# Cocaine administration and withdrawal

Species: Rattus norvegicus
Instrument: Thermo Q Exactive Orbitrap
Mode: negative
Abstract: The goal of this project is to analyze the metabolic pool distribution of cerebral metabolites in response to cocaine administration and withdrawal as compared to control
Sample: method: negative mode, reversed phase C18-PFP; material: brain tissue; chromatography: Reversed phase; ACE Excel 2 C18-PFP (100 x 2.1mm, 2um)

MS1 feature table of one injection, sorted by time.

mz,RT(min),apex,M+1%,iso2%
668.1,2.39,1.0e4,-,-
204.0,2.39,7.5e3,-,-
411.2,2.39,6.7e3,-,-
325.2,2.40,1.1e4,-,-
310.2,2.40,7.2e3,-,-
444.1,2.40,3.4e4,45,13
326.1,2.40,2.6e4,-,-
267.2,2.40,1.3e4,-,-
383.2,2.40,1.1e4,33,-
648.2,2.40,8.2e3,54,-
222.1,2.40,7.4e3,-,-
535.2,2.40,6.3e3,-,-
354.2,2.41,1.9e4,20,-
852.2,2.41,1.5e4,52,29
458.2,2.41,1.0e4,-,-
466.1,2.41,8.9e3,38,-
669.1,2.42,7.6e3,40,-
851.2,2.42,7.4e3,-,-
463.3,2.43,8.7e3,-,-
796.5,2.43,6.9e3,-,-
572.1,2.43,6.9e3,-,-
370.2,2.44,1.2e4,-,-
793.8,2.44,6.1e3,-,-
322.2,2.44,2.5e4,18,-
314.1,2.44,5.8e3,-,-
580.1,2.45,1.5e4,46,-
288.1,2.45,1.2e4,-,-
327.1,2.45,8.3e3,-,-
192.1,2.45,6.4e3,-,-
520.3,2.45,6.1e3,44,-
224.1,2.46,1.5e4,-,-
261.2,2.46,1.1e4,-,-
165.0,2.46,7.8e3,-,-
506.2,2.46,7.5e3,-,-
691.2,2.47,1.7e4,36,-
468.1,2.47,8.5e3,-,-
914.6,2.47,7.0e3,-,-
549.2,2.47,6.4e3,-,-
385.2,2.47,6.1e3,-,-
275.1,2.48,2.0e4,26,-
457.3,2.48,6.7e3,-,-
915.0,2.48,5.8e3,-,-
446.2,2.48,2.4e4,25,-
227.1,2.48,1.7e4,16,-
576.3,2.48,1.3e4,28,-
658.2,2.49,1.3e4,27,-
768.5,2.49,9.8e3,-,-
657.1,2.49,7.3e3,-,-
410.2,2.50,6.1e3,-,-
273.1,2.51,1.3e4,20,-
690.2,2.51,1.3e4,-,-
279.1,2.51,5.9e3,-,-
380.1,2.52,2.3e4,27,14
913.0,2.52,7.5e3,-,-
351.1,2.52,2.1e4,26,13
450.2,2.52,1.3e4,36,-
912.2,2.52,7.8e3,-,-
404.2,2.52,6.7e3,38,-
954.3,2.53,1.2e4,58,23
245.1,2.53,1.1e4,-,-
286.3,2.54,6.1e3,-,-
284.2,2.54,5.8e3,-,-
126.1,2.55,1.8e4,-,-
214.1,2.56,1.1e4,-,-
543.2,2.56,1.1e4,39,-
462.2,2.56,6.4e3,-,-
144.1,2.57,1.3e4,-,-
427.3,2.57,7.1e3,-,-
389.2,2.58,2.3e4,-,-
576.2,2.58,1.3e4,-,-
215.2,2.59,1.7e4,12,-
486.2,2.59,1.6e4,34,20
259.0,2.59,1.4e4,-,-
265.1,2.59,1.0e4,-,-
302.1,2.59,8.4e3,-,-
373.1,2.60,1.3e4,-,-
478.2,2.60,1.1e4,32,-
657.2,2.60,9.7e3,-,-
453.9,2.61,9.0e3,35,29
851.3,2.61,7.8e3,81,-
436.2,2.62,1.6e4,-,-
829.1,2.62,1.3e4,51,-
500.3,2.62,6.2e3,-,-
271.2,2.62,1.7e4,21,-
353.2,2.62,9.4e3,-,-
751.7,2.63,8.4e3,-,-
411.1,2.64,2.6e4,21,29
803.2,2.64,2.0e4,80,-
826.1,2.64,1.2e4,54,-
750.7,2.64,9.0e3,-,-
751.3,2.64,8.2e3,-,-
796.7,2.64,7.5e3,-,-
823.0,2.64,7.4e3,-,-
288.2,2.65,1.1e4,23,-
409.2,2.65,5.7e3,-,-
123.0,2.65,5.8e3,-,-
254.1,2.67,9.6e3,-,-
907.5,2.67,9.1e3,57,-
576.2,2.67,8.9e3,56,28
208.0,2.67,6.1e3,-,-
